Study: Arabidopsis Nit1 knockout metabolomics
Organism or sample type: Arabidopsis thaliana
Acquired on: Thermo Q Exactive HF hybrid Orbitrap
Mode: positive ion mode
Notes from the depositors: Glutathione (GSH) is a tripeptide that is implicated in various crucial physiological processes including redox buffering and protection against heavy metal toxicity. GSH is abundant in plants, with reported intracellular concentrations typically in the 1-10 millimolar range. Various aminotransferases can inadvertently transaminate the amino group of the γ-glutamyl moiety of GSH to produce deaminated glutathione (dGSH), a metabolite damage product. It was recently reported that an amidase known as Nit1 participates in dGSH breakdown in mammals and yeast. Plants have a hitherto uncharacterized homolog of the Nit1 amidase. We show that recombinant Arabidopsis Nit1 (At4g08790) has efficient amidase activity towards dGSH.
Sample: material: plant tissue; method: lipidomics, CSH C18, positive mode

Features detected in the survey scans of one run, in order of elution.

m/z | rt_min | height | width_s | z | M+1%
812.6948 | 6.68 | 1.3e6 | 4 | 1 | 55
805.5904 | 6.68 | 1.3e6 | 4 | 1 | 48
811.6728 | 6.68 | 7.3e5 | 5 | - | -
279.1456 | 6.68 | 3.4e5 | 23 | - | -
489.3737 | 6.68 | 3.1e5 | 4 | 1 | 28
531.4211 | 6.68 | 2.9e5 | 4 | - | -
766.6534 | 6.69 | 1.5e6 | 4 | - | -
191.1070 | 6.69 | 1.2e6 | 4 | 1 | 12
768.6366 | 6.69 | 9.8e5 | 4 | 1 | 35
787.6713 | 6.69 | 6.8e5 | 5 | - | -
599.4830 | 6.69 | 4.1e5 | 4 | 1 | 50
847.5743 | 6.69 | 3.6e5 | 3 | - | -
475.4311 | 6.69 | 3.6e5 | 3 | 1 | 44
339.3053 | 6.69 | 3.5e5 | 7 | 1 | 21
214.1021 | 6.70 | 1.4e6 | 41 | - | -
214.1057 | 6.70 | 6.4e5 | 17 | - | -
667.5459 | 6.70 | 4.0e5 | 4 | 1 | 58
142.0042 | 6.70 | 3.1e5 | 7 | - | -
214.1460 | 6.70 | 3.4e5 | 17 | - | -
786.6684 | 6.71 | 3.6e6 | 5 | - | -
480.5146 | 6.71 | 2.5e6 | 4 | 1 | 38
767.6307 | 6.71 | 1.8e6 | 5 | - | -
279.1528 | 6.71 | 5.3e5 | 2 | - | -
407.3679 | 6.71 | 5.1e5 | 4 | 1 | 34
817.6523 | 6.71 | 4.5e5 | 3 | - | -
1029.7035 | 6.71 | 4.4e5 | 4 | 1 | 64
151.0756 | 6.71 | 4.2e5 | 5 | - | -
834.6008 | 6.71 | 4.0e5 | 3 | 1 | 50
205.1228 | 6.71 | 3.8e5 | 5 | - | -
1022.7443 | 6.71 | 3.3e5 | 4 | 1 | 86
693.5653 | 6.72 | 4.9e5 | 3 | 1 | 39
812.6183 | 6.73 | 1.7e6 | 3 | 1 | 56
531.4779 | 6.73 | 1.5e6 | 3 | 1 | 34
553.4605 | 6.73 | 7.5e5 | 3 | 1 | 36
137.1234 | 6.73 | 6.9e5 | 3 | - | -
137.1268 | 6.73 | 4.5e5 | 3 | - | -
692.5991 | 6.73 | 4.0e5 | 3 | - | -
419.3524 | 6.74 | 1.8e6 | 3 | 1 | 35
576.5368 | 6.74 | 1.8e6 | 3 | 1 | 36
569.4352 | 6.74 | 1.5e6 | 3 | 1 | 44
